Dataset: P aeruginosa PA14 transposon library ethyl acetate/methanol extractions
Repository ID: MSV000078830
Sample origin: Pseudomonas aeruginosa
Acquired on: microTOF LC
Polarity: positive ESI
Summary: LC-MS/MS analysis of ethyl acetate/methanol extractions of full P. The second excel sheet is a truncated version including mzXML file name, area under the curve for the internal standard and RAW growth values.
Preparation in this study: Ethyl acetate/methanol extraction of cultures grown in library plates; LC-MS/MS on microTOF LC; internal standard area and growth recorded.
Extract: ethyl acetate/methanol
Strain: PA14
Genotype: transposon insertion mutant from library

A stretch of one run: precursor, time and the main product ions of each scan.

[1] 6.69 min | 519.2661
strong (>30%): 363.1721 277.1645 517.3722 307.1034 473.0355 248.1278 419.2344 480.2578 516.3182 233.1498 229.1282 373.1856 481.2500 431.3008 463.1753

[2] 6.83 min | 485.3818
strong (>30%): 485.3759
medium (5-30%): 482.4315 217.2173 483.2733 260.1684 401.2262 294.2829 171.0225 276.1574 309.1286 187.1570 438.4120

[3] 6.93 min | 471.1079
strong (>30%): 172.1130
medium (5-30%): 116.0522 471.1047 208.0737 468.4220 368.3494 432.2803 91.0494 412.3195 117.0499 413.3167 310.2947 269.9952 428.3005 469.3455 287.0451 429.2112 456.4637 187.1566 199.0147 288.0395 438.4113 285.1261 357.2410 374.3065 408.2912
weak (<5%): 427.3118

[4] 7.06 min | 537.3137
strong (>30%): 537.3099
medium (5-30%): 286.1783 260.1613
weak (<5%): 535.3158 149.1323 115.0519 236.1275 301.2780 259.1718 386.3517 457.3224 177.1275 312.2516 202.1382 534.3770 200.0954 271.2117 274.1799 391.2533 397.2903 423.2373 282.1207 339.2813 448.2893 495.2775 95.0766 198.0898 298.2101

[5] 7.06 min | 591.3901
strong (>30%): 591.3845
medium (5-30%): 479.2568 461.2566 302.0973 567.2238 172.0826 140.0662 272.1993 589.4558 231.2363 147.1076 176.0602 367.1396 480.2522 174.1288 349.1318 253.2544 260.1578 287.1750 433.3548 155.0669 181.0426 420.2005 549.4073
weak (<5%): 309.1731 327.2616 286.1855 213.1591 305.2406 462.2564 548.4067 551.3315 481.2630

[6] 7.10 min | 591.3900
strong (>30%): 591.3832 479.2580
medium (5-30%): 480.2673 367.1289 286.1823 202.1293 207.2083 241.1889 494.4979 188.1086 345.2128 589.4590 311.2502 549.3628 279.0885 287.1967 461.2568 222.1676 366.1024 576.4149
weak (<5%): 212.0719 551.4713 109.1011 339.3050 462.4623 477.3104 353.3129 588.3890

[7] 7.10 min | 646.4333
strong (>30%): 646.4306 644.4090 320.1545
medium (5-30%): 586.4067 262.1424 223.0961 280.1493 474.2859 171.0107 244.1419 362.1589 584.3883 387.3674 278.1148 480.3696 321.1447 256.1205 286.1715 373.2841 392.3007 274.1830 534.2994 591.9282 173.1127 376.2060 590.4006 150.1225 176.1365 196.0944 260.1634 431.1155 187.0591 218.1714 414.2508 521.4459 620.6313

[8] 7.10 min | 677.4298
strong (>30%): 677.4236 617.3979
medium (5-30%): 319.0692 505.2777 675.4517 288.1920 279.0919 172.1245 565.3043 618.4217 260.1665 543.3140 257.0726 283.2139 205.0760 169.0858 237.1474 286.1768 413.2525 233.0687 393.1451 285.1803 394.1460 507.2874 187.0697 549.4674 272.0628 307.2486 321.3160 338.3312 544.3099 261.1459 314.1921 674.4614 302.1750 340.2567

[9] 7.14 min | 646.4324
strong (>30%): 646.4353 586.4064 280.1499 223.0991
medium (5-30%): 415.2613 474.2891 260.1656 281.1582 388.2586 644.4039 262.1330 216.1385 472.2822 320.1631 414.2685 534.3008 258.1366 276.1622 533.2570 97.1072 114.1293 333.3202 584.3842 587.4124 191.1103 136.9831 288.1914 478.1649 207.1441 296.1666 589.3568 307.1752 487.4223 497.2800 585.4087 362.1680

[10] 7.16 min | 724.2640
strong (>30%): 683.2308 685.2289 684.2343
medium (5-30%): 667.1990 359.0460 686.2292 669.1989 415.1005 399.0846 668.2010 611.1128 433.1143 241.1949 627.1703
weak (<5%): 223.0549 670.2109 385.0627 403.1053 675.6127

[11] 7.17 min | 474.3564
strong (>30%): 153.0506 365.1945 362.2220 361.1998 171.0664 305.1406 413.2786 249.0725 430.3087
medium (5-30%): 125.0523 314.1923 387.2672 136.0448 379.2313 218.1107 232.0902 277.1646 360.2136 377.4336 472.5055 81.0730 154.0607 288.2781 364.1904 472.3204 363.2224 417.2657 270.0271 370.1874 163.1547 301.1396 414.2510 471.3419

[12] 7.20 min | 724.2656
strong (>30%): 683.2302 685.2297
medium (5-30%): 684.2286 667.2015 359.0441 333.0267 686.2330 399.0782 415.0954
weak (<5%): 149.0204 669.1895 668.1922 495.0696

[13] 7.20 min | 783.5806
strong (>30%): 413.2639 393.2942 391.2801
medium (5-30%): 414.2659 394.2959 301.1406 392.2817

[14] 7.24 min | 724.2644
strong (>30%): 683.2297 685.2275 684.2332
medium (5-30%): 383.3356 667.2060 260.1594 359.0409 384.3320 343.1981 669.1987 247.2845 286.1806 415.0972 351.0511 361.2166 612.1417 335.0204 686.2471 328.2302 261.1658 721.4842 611.1230 385.3288 646.8149 701.2574 173.1290 241.1982 377.0512 389.2755 401.0973 223.0504 290.1633 414.0941 435.1299 149.0230 250.1594

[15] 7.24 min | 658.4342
strong (>30%): 658.4255 292.1526 246.1506
medium (5-30%): 426.2597 486.2800 274.1424 314.1378 293.1587 288.2016 374.1585 391.2882 598.4123 256.1319 599.4121 286.1835 173.0619 219.1302 247.1497 228.1375 150.1267 201.1309 316.2282 317.2311 310.1692 184.1082 261.1761 260.1660 546.3044 216.0814 487.2749 200.1445 175.1392 185.0781 270.1834 188.1430 284.1579

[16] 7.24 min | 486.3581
strong (>30%): 374.2275
medium (5-30%): 375.2373 244.0942 484.4802 417.8120 265.0636 483.4709 380.4227 290.1525 274.1371 383.2836 318.1240 376.2198 483.3667 262.0988 287.1312 345.2473 377.1797 468.4389 356.3376 483.2644 167.0668 223.9090 321.1324 343.2841 376.3188 462.3240 267.1953

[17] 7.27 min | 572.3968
strong (>30%): 572.3894 248.1267
medium (5-30%): 266.1372 202.1220 460.2670 512.3671 400.2450 317.1686 513.3773
weak (<5%): 348.1451 230.1179 461.2720 288.1218 175.1183 318.1812 220.1324 232.1383 401.2412 250.1294 192.1334 247.1027 267.1413

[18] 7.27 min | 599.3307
strong (>30%): 599.3253
medium (5-30%): 260.1625
weak (<5%): 261.1644 343.0956 517.4936 421.2721 506.2885 154.1078 391.2780 286.1783 317.1700 505.2934 541.3092 258.1505 211.0795 303.1392 596.9271

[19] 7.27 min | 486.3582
strong (>30%): 486.3542 374.2275
medium (5-30%): 375.2342 262.1033 376.2401 263.1062 321.1177
weak (<5%): 318.1243 376.7397 484.3733 264.1100 462.2559 265.0591 395.3358 429.2375 345.2358 296.2977 325.3039

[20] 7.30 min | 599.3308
strong (>30%): 599.3246
medium (5-30%): 260.1639
weak (<5%): 261.1631 234.0847 286.1789 162.1301 288.1888 467.2302 597.4608 596.6032 411.1813 493.2506 259.2742 583.7059 229.1954 213.0938 295.1468 391.2781 245.1544 486.3666 151.0061 237.2256 326.2589 340.3855 444.8676 559.5076 271.9888 326.0056 302.1745 313.1418 328.2306 337.2763 393.2728 567.3295 583.3364 211.0702

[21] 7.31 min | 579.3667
strong (>30%): 505.2816 449.2182 393.1594 465.2133 506.2840
medium (5-30%): 337.0953 450.2193 353.0967 466.2209 315.1215 561.3334 394.1588 371.1764 409.1581 259.0535 521.2874 338.0979 577.3654 244.1275 542.3182 174.1118 409.2835 451.2276 183.0203 354.1450 467.2185 213.0659 292.2957 557.1430 175.0188 197.1129 205.1305 395.1711
weak (<5%): 179.1094 410.1404 421.2460

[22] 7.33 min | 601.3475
strong (>30%): 601.3391
medium (5-30%): 599.3228
weak (<5%): 288.1956 260.1620 421.2454 262.1658 265.1258 306.2318 313.3444 554.3323 172.1156 236.1955 396.3625 261.1820 401.3015 469.3951 319.1479 177.1610 322.3442 290.2067 335.2304 461.3102 165.0976 440.8161 270.1938 343.0951 361.1908 424.1284 505.2767 563.4336 375.2190 376.2692 441.4052 587.0979

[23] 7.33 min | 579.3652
strong (>30%): 505.2833 449.2244 393.1559
medium (5-30%): 450.2264 506.2866 337.1038 394.1742 521.2697 465.2111 172.1105 579.3632 409.2109 315.1140 308.1533 562.3374 213.0470 371.1745 170.0979 277.1675 231.1194 248.1271 535.3214 547.6891 403.3727 431.3127
weak (<5%): 507.2923 467.2158 576.5499 190.0362 560.4117 259.0599 140.0659 177.1101 298.2204

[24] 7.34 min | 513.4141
strong (>30%): 513.4088
medium (5-30%): 510.3138
weak (<5%): 253.1523 121.0975 457.2941 211.0865 163.0402 186.0505 224.1188 511.3521 481.4164 159.0686 472.1113 260.1675 274.1793 251.1180 401.2121 510.5217 470.4038 471.3166 292.9821 85.0985 284.1685

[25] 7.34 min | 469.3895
strong (>30%): 469.3828
medium (5-30%): 172.1132
weak (<5%): 116.0559 467.3319 422.0045 131.0870 191.0656 173.1709 270.3195 466.5134 185.1301 97.0629 414.2885 199.1313 270.2462 296.2314 286.0736 429.3145 435.2000 169.0853 215.1454 270.0471 411.3099 396.3625 423.3674 227.1827 427.2979 368.3366 425.2920 467.5066 428.2859

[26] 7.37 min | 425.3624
strong (>30%): 423.3193 232.1764 324.3265 166.0979 260.1568 303.2937

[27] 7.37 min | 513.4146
strong (>30%): 513.4107
medium (5-30%): 211.0857 511.3869 260.1670
weak (<5%): 199.1309 284.1681 310.2824 478.2183 250.1085 272.0825 274.1577 150.0984 457.2623 437.3294 144.0616 388.2191 450.4223 261.1653 474.4067 484.3850 510.4254 483.3615 172.1179 446.3193 304.1935 345.1282 469.3698 475.2957 361.2871 495.4883 193.0793 259.1605 466.4162 473.0887 471.1009

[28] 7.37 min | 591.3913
strong (>30%): 213.0709 479.2557 211.0603 589.4258 480.2555 533.3734 149.0616 481.2642 285.2328 150.0516 229.0637 312.1940 185.1125 96.0794 430.3065 150.1296 219.1368 177.0504 369.1560
medium (5-30%): 303.1716 401.3008 302.1736 419.2977 588.4968 207.1064 482.2893 314.2132 360.3548 587.5449 151.0448 204.0995 205.0751 457.3206 264.1610 367.2480 550.3915

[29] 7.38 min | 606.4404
strong (>30%): 322.1599 434.2811
medium (5-30%): 276.1620 323.1620 304.1529 216.1359 277.1622 188.1032 175.1135 566.2806 296.9445 283.1589 218.0248 503.3368 220.1340 475.6848 207.1615 219.1745 196.8976 333.0510 159.1165 229.0982 604.4319 137.1093 192.0710 201.1327 324.1768 565.4770 259.1502 341.6910 342.2332 387.2777 567.3429 602.4549 506.2870 258.1354

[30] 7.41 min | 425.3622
strong (>30%): 423.3203
medium (5-30%): 407.2867 422.3320 156.1002 408.2979 392.2745 122.1027 212.0900
weak (<5%): 85.1044 147.1151

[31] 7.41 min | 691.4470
strong (>30%): 691.4393 251.0895 269.1007 205.0848
medium (5-30%): 689.4753 631.4163 688.4709 325.1635 233.0789 223.0959 252.0940 347.1463 516.3234 407.1702 270.1025 519.2971 189.0881 459.2715 177.0883 326.1628 288.1935 159.0752 579.3071
weak (<5%): 261.1143 567.7087 286.1708 404.1937 517.3252 573.4029 131.0871 172.0572 258.1463 632.4164 577.3651 187.0777 216.1377

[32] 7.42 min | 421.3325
strong (>30%): 149.0214 407.2941 418.3419 269.1054 151.0295 408.2909 231.1584 177.0763 221.0569 365.2241
medium (5-30%): 419.3492 121.0345 281.2109 203.1723 327.2956 362.2094

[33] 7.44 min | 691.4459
strong (>30%): 691.4437 251.0912 269.1020 631.4182
medium (5-30%): 205.0861 233.0793 689.4848 688.4772 187.0758 252.0886 270.1059 459.2625 579.3052 189.0871 325.1621 632.4296 571.3950 576.3575 307.1466 628.4465 233.1599 308.1484 223.1048 270.1845 225.1134 400.2442 520.3015 274.1874 633.4488
weak (<5%): 215.0699 463.2440 519.2930 227.0877 516.3300 246.1342 404.2000

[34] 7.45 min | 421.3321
strong (>30%): 421.3327 149.0237 391.2569 229.1575
medium (5-30%): 407.2894 393.2737 134.1041 319.2518 232.1196 90.9706 277.1649 198.1261 419.2747 403.3233 222.1110 314.1022 210.1274 408.2796

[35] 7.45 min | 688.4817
strong (>30%): 688.4772 269.1012 686.4587 205.0843
medium (5-30%): 251.0927 288.1996 459.2748 631.4172 308.1507 628.4548 272.1286 234.1462 187.0737 516.3352 404.2154 629.4530 325.1608 517.3312 576.3570 366.2616 489.3528 519.2927 189.0862 577.3525 159.0773 217.1424 231.1205 332.0999 686.2582 571.3993 574.3304 457.3507 288.1232 161.0893 260.1444 311.1088

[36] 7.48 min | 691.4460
strong (>30%): 251.0923 689.4828 233.0802 269.0986 691.4387 688.4734 205.0866
medium (5-30%): 519.2952 206.0909 151.0763 262.1466 234.0856 404.1982 260.1689 632.4266 535.3463 591.4127 130.1626 189.0954 575.3541 630.4689 179.1100 161.0936 188.0740 177.0941 399.3651 536.3338 631.4113 216.1223 270.1079 309.1447 551.5175 207.1354 509.4651 579.3157 580.2944

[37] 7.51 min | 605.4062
strong (>30%): 605.4075 225.0733 603.4384 433.2513 602.4434
medium (5-30%): 493.2754 207.0665 179.0714 545.3804 490.3183 321.1118 505.2944 281.1411 299.1480 546.3820 265.0759 97.0699 337.2127 450.2371 492.3279 243.0905 130.1556 133.0805 161.0697 270.0072 282.1271 356.2198 491.3446 494.2888 381.1678 393.1701 208.0634 377.1933 322.1178
weak (<5%): 197.1010 212.0914

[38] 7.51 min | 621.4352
strong (>30%): 621.4300
medium (5-30%): 583.3353 295.1924 157.1063 133.0952 173.0463 449.2372 331.1143 296.1898 406.2997
weak (<5%): 419.3538 149.1330 253.0528 284.2674 327.2517 469.3020 596.5143 175.0730 505.2696 577.3207 349.2407 496.2451 255.1357 299.0488 341.3643 439.3485 292.1993 244.1290 495.2947 581.5400 619.4229

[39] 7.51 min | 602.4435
strong (>30%): 602.4387 225.0797 207.0641
medium (5-30%): 600.4227 545.3740 179.0625 599.3421 449.2233 235.1405 288.2000 136.0156 161.0577 490.3148 231.1114 376.1731 506.2916 433.2415 544.3718 192.0727 493.2769 494.2592 282.1374 292.1884 260.1694 361.2541 491.3240 281.1380 599.5163 245.0960 348.1219 378.1921 488.2894 269.2327 567.4240 588.8951
weak (<5%): 393.1637

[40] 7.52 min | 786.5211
strong (>30%): 786.5170 346.1666 318.1692
medium (5-30%): 328.1614 279.0909 288.1978 300.1566 726.4938 347.1724 554.3560 301.1649 666.4820 282.1457 364.1765 573.8952 403.2220 228.1751 122.0964 253.7935 255.1442 230.1434 260.1731 284.1548 409.4923 251.0896 431.1968 470.4626 615.3500 614.3593 616.3857 217.0867 361.2056 496.3871 261.0956 280.1000 319.1768
